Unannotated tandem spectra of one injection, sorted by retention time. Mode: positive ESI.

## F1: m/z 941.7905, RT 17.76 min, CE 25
941.788 (1.00) / 643.564 (0.02) / 659.536 (0.01) / 603.533 (0.01) / 85.102 (0.01) / 81.070 (0.01) / 95.086 (0.01) / 109.101 (0.01) / 83.086 (0.01) / 121.101 (0.01)

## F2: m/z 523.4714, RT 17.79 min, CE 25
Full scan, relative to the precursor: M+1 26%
523.467 (1.00) / 85.102 (0.37) / 95.086 (0.25) / 109.101 (0.15) / 81.070 (0.13) / 211.205 (0.12) / 83.086 (0.10) / 123.117 (0.10) / 97.102 (0.08) / 184.073 (0.08)

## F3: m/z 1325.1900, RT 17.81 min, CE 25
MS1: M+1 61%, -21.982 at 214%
674.591 (1.00) / 673.588 (1.00) / 305.244 (0.30) / 306.248 (0.08) / 369.351 (0.04) / 370.355 (0.04)

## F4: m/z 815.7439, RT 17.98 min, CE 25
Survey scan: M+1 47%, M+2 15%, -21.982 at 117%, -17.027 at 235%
815.744 (1.00) / 184.073 (0.07) / 537.523 (0.02) / 559.505 (0.01) / 85.102 (0.01)

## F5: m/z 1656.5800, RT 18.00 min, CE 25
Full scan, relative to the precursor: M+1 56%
563.539 (1.00) / 564.542 (0.53) / 537.523 (0.50) / 538.527 (0.26) / 85.101 (0.20) / 577.518 (0.19) / 578.521 (0.11) / 589.555 (0.10) / 97.102 (0.07) / 590.558 (0.06)

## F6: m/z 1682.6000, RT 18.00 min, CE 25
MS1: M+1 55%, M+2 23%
563.539 (1.00) / 564.542 (0.54) / 589.554 (0.41) / 537.523 (0.24) / 590.558 (0.24) / 577.518 (0.19) / 85.102 (0.16) / 538.527 (0.11) / 97.101 (0.10) / 578.522 (0.10)

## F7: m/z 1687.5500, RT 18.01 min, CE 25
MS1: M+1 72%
868.779 (1.00) / 867.775 (0.97) / 841.760 (0.66) / 842.763 (0.64) / 894.797 (0.08) / 893.796 (0.07)

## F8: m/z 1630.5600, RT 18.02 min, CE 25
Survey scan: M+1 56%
537.523 (1.00) / 563.539 (0.66) / 538.526 (0.50) / 564.542 (0.36) / 85.101 (0.23) / 577.518 (0.14) / 551.503 (0.13) / 578.522 (0.07) / 552.506 (0.07) / 565.553 (0.06)

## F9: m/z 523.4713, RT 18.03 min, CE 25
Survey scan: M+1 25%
523.469 (1.00) / 95.086 (0.20) / 85.102 (0.19) / 109.101 (0.14) / 211.205 (0.12) / 81.070 (0.11) / 83.086 (0.09) / 123.117 (0.08) / 97.101 (0.08) / 239.236 (0.08)

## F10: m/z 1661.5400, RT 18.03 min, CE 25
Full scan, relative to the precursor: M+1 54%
842.763 (1.00) / 841.760 (0.99) / 868.779 (0.31) / 867.775 (0.28) / 815.744 (0.12) / 816.747 (0.11)

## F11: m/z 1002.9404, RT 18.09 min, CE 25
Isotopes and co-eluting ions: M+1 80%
88.112 (1.00)

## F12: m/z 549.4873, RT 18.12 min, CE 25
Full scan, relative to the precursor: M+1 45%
549.485 (1.00) / 95.086 (0.22) / 85.102 (0.19) / 81.070 (0.15) / 83.086 (0.15) / 97.101 (0.14) / 109.101 (0.13) / 121.101 (0.08) / 123.117 (0.08) / 135.117 (0.08)

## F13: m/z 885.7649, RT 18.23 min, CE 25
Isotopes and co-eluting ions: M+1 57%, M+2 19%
601.513 (1.00) / 844.781 (0.84) / 85.101 (0.81) / 629.560 (0.74) / 301.854 (0.72) / 95.086 (0.70) / 603.526 (0.62) / 109.102 (0.53) / 81.070 (0.50) / 135.117 (0.49)

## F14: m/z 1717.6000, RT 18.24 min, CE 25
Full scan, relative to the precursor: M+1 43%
869.791 (1.00) / 870.794 (1.00) / 896.811 (0.19) / 895.807 (0.19) / 843.775 (0.08) / 844.780 (0.07)

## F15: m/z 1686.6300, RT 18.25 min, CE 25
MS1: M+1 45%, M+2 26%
565.554 (1.00) / 591.570 (0.68) / 566.558 (0.56) / 592.573 (0.38) / 85.102 (0.33) / 577.518 (0.15) / 537.523 (0.15) / 551.503 (0.09) / 538.527 (0.08) / 578.520 (0.08)

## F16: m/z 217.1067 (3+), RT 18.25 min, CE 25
217.106 (1.00) / 173.081 (0.52) / 155.070 (0.51) / 111.044 (0.19) / 199.096 (0.09) / 129.055 (0.07) / 135.117 (0.07) / 161.132 (0.07) / 121.101 (0.06) / 89.060 (0.06)

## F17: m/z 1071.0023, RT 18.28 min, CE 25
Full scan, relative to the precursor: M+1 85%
102.128 (1.00)

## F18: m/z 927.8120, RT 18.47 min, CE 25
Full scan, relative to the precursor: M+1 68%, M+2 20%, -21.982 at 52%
927.813 (1.00) / 645.555 (0.14) / 671.571 (0.06) / 305.245 (0.02) / 85.102 (0.01) / 591.568 (0.01) / 109.101 (0.01) / 95.086 (0.01) / 81.070 (0.01)

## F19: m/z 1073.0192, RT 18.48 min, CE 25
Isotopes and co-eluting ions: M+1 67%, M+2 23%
102.128 (1.00)

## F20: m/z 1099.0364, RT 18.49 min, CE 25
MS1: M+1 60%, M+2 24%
102.128 (1.00) / 968.863 (0.05)

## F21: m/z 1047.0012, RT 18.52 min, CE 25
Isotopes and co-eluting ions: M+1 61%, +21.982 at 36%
102.128 (1.00)

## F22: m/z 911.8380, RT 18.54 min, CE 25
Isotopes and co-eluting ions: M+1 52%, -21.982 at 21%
911.837 (1.00) / 85.102 (0.01) / 543.415 (0.01)

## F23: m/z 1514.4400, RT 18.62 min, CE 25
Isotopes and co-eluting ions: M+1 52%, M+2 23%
369.351 (1.00) / 370.354 (0.34) / 161.132 (0.10) / 147.117 (0.07) / 135.117 (0.07) / 243.210 (0.05) / 175.148 (0.04) / 109.101 (0.03) / 233.226 (0.03) / 95.086 (0.03)

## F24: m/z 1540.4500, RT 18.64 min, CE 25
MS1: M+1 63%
369.351 (1.00) / 370.355 (0.33) / 161.132 (0.11) / 147.117 (0.09) / 135.117 (0.08) / 175.148 (0.05) / 109.101 (0.04) / 243.210 (0.04) / 287.273 (0.04) / 203.179 (0.04)

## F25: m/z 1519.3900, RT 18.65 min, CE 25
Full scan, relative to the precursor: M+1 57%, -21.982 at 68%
784.701 (1.00) / 783.697 (0.99) / 757.682 (0.33) / 758.685 (0.31) / 415.354 (0.24) / 389.338 (0.10) / 416.356 (0.07)

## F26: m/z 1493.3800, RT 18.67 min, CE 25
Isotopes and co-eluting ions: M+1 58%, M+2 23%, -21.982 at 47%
757.682 (1.00) / 758.685 (1.00) / 389.338 (0.28) / 390.341 (0.09)

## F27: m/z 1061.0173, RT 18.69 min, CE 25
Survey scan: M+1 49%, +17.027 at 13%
88.112 (1.00)

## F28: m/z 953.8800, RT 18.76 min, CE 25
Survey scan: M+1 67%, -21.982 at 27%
953.884 (1.00) / 85.102 (0.01) / 537.527 (0.01)

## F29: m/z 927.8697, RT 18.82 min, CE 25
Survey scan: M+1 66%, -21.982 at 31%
927.869 (1.00) / 85.102 (0.01) / 537.525 (0.01) / 559.505 (0.01) / 649.652 (0.01)

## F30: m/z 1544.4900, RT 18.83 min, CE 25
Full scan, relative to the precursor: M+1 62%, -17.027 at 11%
369.351 (1.00) / 370.354 (0.34) / 161.132 (0.10) / 147.117 (0.08) / 135.117 (0.07) / 243.210 (0.05) / 175.148 (0.05) / 149.132 (0.04) / 203.179 (0.04) / 189.163 (0.04)

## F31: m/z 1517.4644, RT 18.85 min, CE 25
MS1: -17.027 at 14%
369.351 (1.00) / 161.132 (0.09) / 147.117 (0.08) / 135.117 (0.06) / 243.211 (0.05) / 370.355 (0.04) / 149.132 (0.04) / 175.148 (0.04) / 233.226 (0.03) / 215.179 (0.03)

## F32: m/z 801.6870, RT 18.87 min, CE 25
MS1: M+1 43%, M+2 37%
184.073 (1.00) / 760.697 (0.15) / 185.076 (0.05) / 86.096 (0.03)

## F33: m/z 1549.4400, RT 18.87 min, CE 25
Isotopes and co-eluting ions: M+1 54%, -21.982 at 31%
786.716 (1.00) / 785.713 (0.99) / 417.369 (0.23) / 418.373 (0.08)

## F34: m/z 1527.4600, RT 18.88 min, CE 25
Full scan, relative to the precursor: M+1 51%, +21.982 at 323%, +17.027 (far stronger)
369.351 (1.00) / 370.355 (0.37) / 161.132 (0.16) / 147.117 (0.13) / 135.117 (0.11) / 109.101 (0.08) / 243.211 (0.08) / 175.148 (0.07) / 81.071 (0.07) / 95.086 (0.07)

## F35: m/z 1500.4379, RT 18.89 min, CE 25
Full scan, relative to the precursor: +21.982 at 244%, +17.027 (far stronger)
369.351 (1.00) / 161.132 (0.14) / 147.116 (0.12) / 135.117 (0.10) / 761.703 (0.09) / 175.148 (0.08) / 243.210 (0.07) / 81.070 (0.07) / 762.705 (0.06) / 149.133 (0.06)

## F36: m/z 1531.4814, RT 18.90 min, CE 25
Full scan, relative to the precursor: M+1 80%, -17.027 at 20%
383.366 (1.00) / 369.351 (0.67) / 301.288 (0.32) / 313.288 (0.11) / 287.274 (0.08) / 161.132 (0.08) / 189.163 (0.07) / 175.148 (0.07) / 135.117 (0.06) / 147.116 (0.06)

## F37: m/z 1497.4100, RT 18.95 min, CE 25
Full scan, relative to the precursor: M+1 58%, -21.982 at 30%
759.697 (1.00) / 760.701 (0.97) / 391.354 (0.28) / 392.357 (0.09) / 369.351 (0.04)

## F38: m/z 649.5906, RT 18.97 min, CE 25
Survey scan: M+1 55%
649.585 (1.00) / 95.086 (0.15) / 85.102 (0.15) / 135.117 (0.14) / 161.132 (0.13) / 367.335 (0.12) / 109.101 (0.11) / 175.148 (0.11) / 149.132 (0.11) / 81.070 (0.11)

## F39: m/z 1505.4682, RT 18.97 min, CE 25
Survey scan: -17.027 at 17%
369.351 (1.00) / 383.366 (0.23) / 161.132 (0.09) / 147.117 (0.09) / 301.288 (0.08) / 175.148 (0.06) / 135.117 (0.06) / 203.179 (0.05) / 287.272 (0.05) / 189.163 (0.05)

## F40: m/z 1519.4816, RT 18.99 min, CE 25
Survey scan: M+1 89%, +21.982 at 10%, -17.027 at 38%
369.351 (1.00) / 383.367 (0.37) / 301.289 (0.11) / 161.132 (0.09) / 147.116 (0.08) / 149.132 (0.08) / 175.148 (0.08) / 135.117 (0.07) / 370.355 (0.07) / 287.273 (0.06)

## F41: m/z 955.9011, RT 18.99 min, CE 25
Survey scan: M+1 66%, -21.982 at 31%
955.900 (1.00) / 85.102 (0.01) / 565.554 (0.01) / 537.524 (0.01) / 559.507 (0.01)

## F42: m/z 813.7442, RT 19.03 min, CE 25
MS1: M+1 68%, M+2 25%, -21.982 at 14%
813.744 (1.00) / 184.073 (0.28) / 445.401 (0.21) / 369.351 (0.02) / 147.117 (0.01) / 95.086 (0.01) / 86.097 (0.01)

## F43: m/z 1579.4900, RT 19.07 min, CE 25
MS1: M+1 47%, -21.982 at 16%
814.748 (1.00) / 813.745 (0.95) / 445.401 (0.24) / 787.730 (0.14) / 788.733 (0.13) / 446.405 (0.08) / 419.386 (0.04)

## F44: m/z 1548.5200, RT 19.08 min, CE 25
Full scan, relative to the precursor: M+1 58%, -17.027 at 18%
369.351 (1.00) / 370.354 (0.34) / 161.132 (0.10) / 147.117 (0.09) / 135.117 (0.07) / 175.148 (0.05) / 243.211 (0.05) / 149.132 (0.04) / 203.179 (0.04) / 215.179 (0.03)

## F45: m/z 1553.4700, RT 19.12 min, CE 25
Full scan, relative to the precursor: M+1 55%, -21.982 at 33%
787.729 (1.00) / 788.732 (0.97) / 419.385 (0.26) / 420.389 (0.08) / 369.351 (0.04)

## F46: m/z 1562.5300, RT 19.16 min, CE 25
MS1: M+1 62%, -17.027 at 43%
369.351 (1.00) / 383.367 (0.44) / 370.355 (0.32) / 384.370 (0.19) / 301.289 (0.14) / 161.132 (0.13) / 147.116 (0.10) / 135.117 (0.08) / 149.132 (0.08) / 95.086 (0.07)

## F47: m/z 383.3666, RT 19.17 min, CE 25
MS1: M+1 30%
383.371 (1.00) / 301.288 (0.38) / 313.288 (0.24) / 95.086 (0.20) / 81.070 (0.19) / 109.101 (0.16) / 229.195 (0.15) / 175.148 (0.14) / 189.163 (0.14) / 163.148 (0.12)

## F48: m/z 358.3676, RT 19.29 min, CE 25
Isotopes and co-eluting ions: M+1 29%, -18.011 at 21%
358.367 (1.00) / 80.948 (0.01) / 96.922 (0.01) / 90.977 (0.01) / 164.920 (0.01) / 340.356 (0.01) / 107.967 (0.01) / 102.128 (0.01) / 88.076 (0.01) / 95.085 (0.01)

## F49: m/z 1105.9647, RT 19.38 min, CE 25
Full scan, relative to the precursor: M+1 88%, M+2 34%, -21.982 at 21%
1105.963 (1.00) / 737.619 (0.32) / 738.621 (0.01)

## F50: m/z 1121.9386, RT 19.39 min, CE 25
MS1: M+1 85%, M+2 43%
883.866 (1.00) / 159.097 (0.93) / 136.099 (0.82) / 139.021 (0.82)

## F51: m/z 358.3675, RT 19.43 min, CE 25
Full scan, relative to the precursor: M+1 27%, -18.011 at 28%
358.367 (1.00) / 96.922 (0.02) / 80.948 (0.01) / 90.977 (0.01) / 340.354 (0.01) / 107.967 (0.01) / 250.740 (0.01)

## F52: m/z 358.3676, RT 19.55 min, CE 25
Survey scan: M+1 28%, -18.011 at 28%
358.367 (1.00) / 96.922 (0.02) / 80.948 (0.01) / 90.977 (0.01) / 340.357 (0.01) / 121.101 (0.01) / 107.967 (0.01) / 316.984 (0.01) / 174.013 (0.01) / 102.128 (0.01)

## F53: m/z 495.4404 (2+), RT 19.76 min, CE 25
495.440 (1.00) / 439.203 (0.40) / 95.086 (0.14) / 383.140 (0.13) / 336.802 (0.13) / 109.101 (0.09) / 183.174 (0.08) / 318.792 (0.08) / 85.102 (0.08) / 81.070 (0.07)

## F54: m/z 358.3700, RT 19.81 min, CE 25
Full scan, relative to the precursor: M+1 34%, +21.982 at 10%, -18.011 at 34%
358.367 (1.00) / 96.922 (0.02) / 80.948 (0.01) / 102.128 (0.01) / 164.921 (0.01) / 90.977 (0.01) / 340.356 (0.01) / 290.176 (0.01) / 341.234 (0.01) / 329.712 (0.01)

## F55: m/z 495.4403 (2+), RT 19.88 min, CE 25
495.440 (1.00) / 439.202 (0.39) / 336.802 (0.16) / 383.140 (0.15) / 95.086 (0.15) / 109.101 (0.11) / 318.792 (0.11) / 183.175 (0.11) / 81.070 (0.08) / 85.102 (0.08)

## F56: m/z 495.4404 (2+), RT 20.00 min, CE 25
495.440 (1.00) / 439.202 (0.34) / 336.802 (0.18) / 383.141 (0.14) / 95.086 (0.14) / 318.791 (0.11) / 109.101 (0.10) / 183.174 (0.08) / 85.102 (0.08) / 81.070 (0.07)

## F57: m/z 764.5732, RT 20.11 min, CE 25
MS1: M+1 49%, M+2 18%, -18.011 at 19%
102.128 (1.00) / 184.073 (0.04) / 214.063 (0.03)

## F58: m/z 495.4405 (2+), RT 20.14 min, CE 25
495.440 (1.00) / 439.202 (0.37) / 336.802 (0.17) / 383.139 (0.16) / 318.792 (0.14) / 95.086 (0.13) / 109.101 (0.11) / 183.174 (0.10) / 436.890 (0.09) / 85.101 (0.07)

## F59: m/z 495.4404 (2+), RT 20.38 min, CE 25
495.440 (1.00) / 439.203 (0.36) / 336.802 (0.20) / 383.140 (0.14) / 95.086 (0.13) / 318.792 (0.11) / 109.101 (0.10) / 183.174 (0.09) / 85.102 (0.08) / 436.891 (0.07)

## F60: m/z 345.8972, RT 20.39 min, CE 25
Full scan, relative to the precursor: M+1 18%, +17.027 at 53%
90.977 (1.00) / 277.910 (0.12) / 80.948 (0.06) / 158.964 (0.05) / 82.945 (0.04) / 107.967 (0.03)

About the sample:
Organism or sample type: Homo sapiens
Acquired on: ABI Sciex 6600 TripleTOF
Study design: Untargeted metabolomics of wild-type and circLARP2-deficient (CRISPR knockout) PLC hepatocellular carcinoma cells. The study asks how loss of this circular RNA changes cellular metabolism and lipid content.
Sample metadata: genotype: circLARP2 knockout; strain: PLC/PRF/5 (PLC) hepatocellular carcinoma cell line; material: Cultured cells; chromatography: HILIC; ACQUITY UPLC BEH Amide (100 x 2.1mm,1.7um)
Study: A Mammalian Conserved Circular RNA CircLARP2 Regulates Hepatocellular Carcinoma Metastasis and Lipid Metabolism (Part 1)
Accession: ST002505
